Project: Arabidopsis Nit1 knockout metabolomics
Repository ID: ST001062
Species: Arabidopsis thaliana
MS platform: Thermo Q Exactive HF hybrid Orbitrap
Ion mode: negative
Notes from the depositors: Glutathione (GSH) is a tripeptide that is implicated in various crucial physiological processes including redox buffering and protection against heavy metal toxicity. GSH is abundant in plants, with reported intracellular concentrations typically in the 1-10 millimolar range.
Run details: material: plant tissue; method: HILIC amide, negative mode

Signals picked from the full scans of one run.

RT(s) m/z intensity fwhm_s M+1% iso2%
337 339.092 8.1e5 4 14 -
337 435.057 3.6e5 3 - -
337 299.090 3.9e5 4 15 35
337 347.026 3.2e5 10 16 -
338 111.008 9.1e5 9 8 -
338 192.033 6.0e5 7 - -
338 326.109 4.9e5 4 15 -
338 134.864 4.2e5 10 - -
339 489.152 8.4e5 2 27 -
339 132.867 7.5e5 6 - -
339 187.860 5.5e5 7 - -
339 214.880 5.5e5 7 - -
339 351.166 5.4e5 3 18 -
339 209.066 4.1e5 5 - -
339 405.177 3.4e5 3 19 -
339 99.008 1.8e6 10 - -
340 544.168 3.4e6 4 27 6
340 561.158 1.6e6 4 24 7
340 508.099 1.3e6 3 22 11
340 498.162 5.7e5 4 23 -
340 534.139 4.0e5 5 - -
340 838.243 3.1e5 4 44 15
340 535.145 2.5e5 4 - -
341 510.075 4.9e5 3 19 -
341 224.005 2.7e5 10 - -
341 236.005 2.9e6 12 7 2
341 133.050 5.4e5 9 - -
341 242.015 3.1e5 11 - -
341 100.003 2.8e5 8 - -
342 191.019 1.5e6 11 8 -
342 464.279 1.3e6 4 24 -
342 407.110 5.3e5 2 20 -
342 595.205 2.7e5 2 37 -
342 121.028 2.7e5 3 - -
342 427.198 2.4e5 3 - -
342 306.962 2.4e6 2 6 14
342 341.124 1.7e6 5 16 -
342 457.208 9.9e5 2 24 -
342 413.084 6.2e5 2 16 -
342 411.203 6.1e5 3 31 -
342 473.203 6.0e5 3 34 -
342 206.049 5.8e5 2 - -
342 101.023 5.2e5 6 - -
342 221.066 4.9e5 3 - -
342 344.027 3.8e5 2 - -
342 518.188 3.6e5 3 31 -
342 401.109 3.5e5 2 19 -
342 161.045 3.3e5 5 - -
343 99.008 1.5e6 4 - -
343 100.932 7.0e5 5 - -
343 267.072 2.4e5 3 - -
343 105.011 1.4e6 2 - -
343 187.860 9.2e5 3 - -
343 189.857 5.6e5 2 - -
343 162.838 3.5e5 2 - -
343 160.841 3.1e5 2 - -
345 223.028 7.3e5 3 - -
345 105.014 2.4e6 2 - -
345 424.038 2.0e6 3 11 -
345 320.959 8.8e5 2 - -
345 178.036 8.3e5 5 - -
345 194.927 8.1e5 3 - -
345 518.013 7.3e5 3 - -
345 452.019 7.3e5 2 - -
345 241.002 7.0e5 3 - -
345 95.951 7.0e5 3 - -
345 105.262 6.3e5 2 - -
345 105.510 6.0e5 3 - -
345 74.989 5.5e5 2 - -
345 95.949 4.1e5 3 - -
345 105.513 4.0e5 2 - -
345 74.990 3.6e5 3 - -
345 422.432 3.6e5 5 - -
345 105.264 3.4e5 2 - -
345 417.681 3.0e5 4 - -
345 207.051 2.8e5 5 - -
345 195.810 2.5e5 5 - -
346 100.932 7.7e5 6 - -
346 134.894 4.8e5 3 - -
346 98.955 4.1e5 3 - -
346 197.807 3.8e5 2 - -
346 257.994 2.5e5 3 - -
346 656.148 7.0e5 4 33 -
347 623.163 2.1e6 2 29 9
347 593.152 9.1e5 4 31 8
347 686.159 4.3e5 3 39 -
347 855.504 3.0e5 2 45 -
347 224.005 2.6e5 10 - -
348 128.034 3.9e6 13 - -
348 833.520 2.9e6 2 51 15
348 223.025 2.5e6 9 12 -
348 255.019 1.4e6 10 - -
348 96.959 9.6e5 2 - -
348 111.008 8.4e5 2 - -
348 101.023 5.6e5 3 - -
348 256.020 4.4e5 11 - -
348 432.115 4.2e5 2 20 -
348 175.060 2.9e5 6 - -
348 853.489 2.4e5 2 52 -
348 831.505 2.5e6 3 48 -
348 371.135 1.2e6 3 20 -
348 145.013 6.1e5 11 - -
348 175.024 5.7e5 9 - -
348 135.011 5.2e5 6 - -
348 147.065 5.1e5 9 10 -
348 195.029 3.3e5 4 19 -
349 133.050 9.6e5 11 6 -
349 151.060 6.8e5 1 - -
349 429.177 4.3e5 3 24 -
349 181.017 3.2e5 11 - -
349 431.120 2.7e6 3 17 3
349 385.114 2.1e6 3 19 3
349 91.003 1.6e6 3 - -
349 448.110 6.4e5 3 20 -
349 71.013 5.1e5 3 - -
349 203.013 4.0e5 2 - -
349 242.015 2.9e5 11 - -
349 629.263 2.9e5 3 35 -
349 473.203 2.7e5 4 33 -
350 221.118 3.9e5 3 14 -
350 487.125 1.0e6 4 30 -
350 94.980 4.8e5 2 - -
351 498.162 2.3e6 3 26 4
351 544.168 2.1e6 3 22 6
351 561.158 1.4e6 3 29 7
351 534.139 4.2e5 2 - -
351 272.089 2.6e5 3 - -
351 132.867 5.9e5 4 - -
351 286.057 3.3e5 3 16 -
352 310.094 1.1e6 3 15 -
352 111.008 8.7e5 4 6 -
352 101.023 5.5e5 4 - -
352 287.008 4.7e5 3 - -
352 289.057 3.5e5 13 - -
352 129.018 1.9e6 10 7 -
352 185.031 1.8e6 9 6 -
352 228.037 1.4e6 9 - -
352 187.860 5.4e5 5 - -
352 214.880 4.7e5 4 - -
352 197.807 3.3e5 4 - -
352 633.098 2.7e5 2 - -
353 197.066 2.7e6 5 7 2
353 187.037 5.5e5 4 - -
353 85.028 4.0e5 11 - -
353 189.857 3.3e5 5 - -
353 214.056 3.2e5 6 - -
353 99.008 1.8e6 8 5 -
353 179.055 1.1e6 10 7 -
353 460.132 9.0e5 3 18 7
353 132.867 7.7e5 3 - -
353 134.864 5.2e5 9 - -
353 215.032 5.1e5 6 9 34
353 146.965 5.0e5 4 - -
353 197.056 4.9e5 3 10 -
353 535.146 4.9e5 4 28 -
353 142.025 4.1e5 9 - -
353 112.984 3.7e5 12 - -
353 225.061 3.1e5 9 - -
353 208.985 2.8e5 7 - -
353 195.810 2.4e5 3 - -
354 374.059 1.5e6 2 12 6
354 133.013 7.9e5 4 - -
354 89.023 7.3e5 9 - -
354 115.002 3.6e5 6 - -
354 499.173 3.0e5 2 - -
354 113.023 2.9e5 11 - -
354 87.008 2.7e5 12 - -
354 100.003 2.4e5 12 - -
354 173.008 2.5e6 12 - -
354 365.124 2.0e6 5 20 3
354 191.019 1.8e6 12 7 -
354 517.157 4.6e5 3 29 -
354 369.083 3.0e5 4 15 -
355 656.148 1.2e6 3 32 8
355 242.052 6.3e5 10 9 -
355 451.146 4.1e5 3 22 -
355 223.097 3.1e5 4 - -
355 406.031 2.6e5 2 - -
355 65.906 3.7e5 2 - -
355 184.007 3.6e5 2 - -
355 533.167 3.1e5 3 21 -
356 99.008 1.2e6 3 - -
357 121.028 4.7e5 2 - -
357 89.023 4.7e5 4 - -
357 365.036 2.7e5 4 - -
357 403.053 3.2e5 2 - -
357 148.006 3.1e5 4 - -
357 231.932 6.9e5 23 - -
357 371.135 5.3e5 3 22 -
357 701.135 3.8e5 2 35 -
357 207.030 3.6e5 2 - -
357 717.109 2.6e5 2 - -
357 519.100 2.4e5 4 - -
358 115.002 1.4e6 3 - -
358 337.151 6.0e5 3 - -
358 422.042 4.0e5 3 - -
359 331.569 2.4e5 5 - -
359 149.023 3.6e6 5 8 -
359 128.034 3.6e6 5 - -
359 419.029 3.3e6 2 15 -
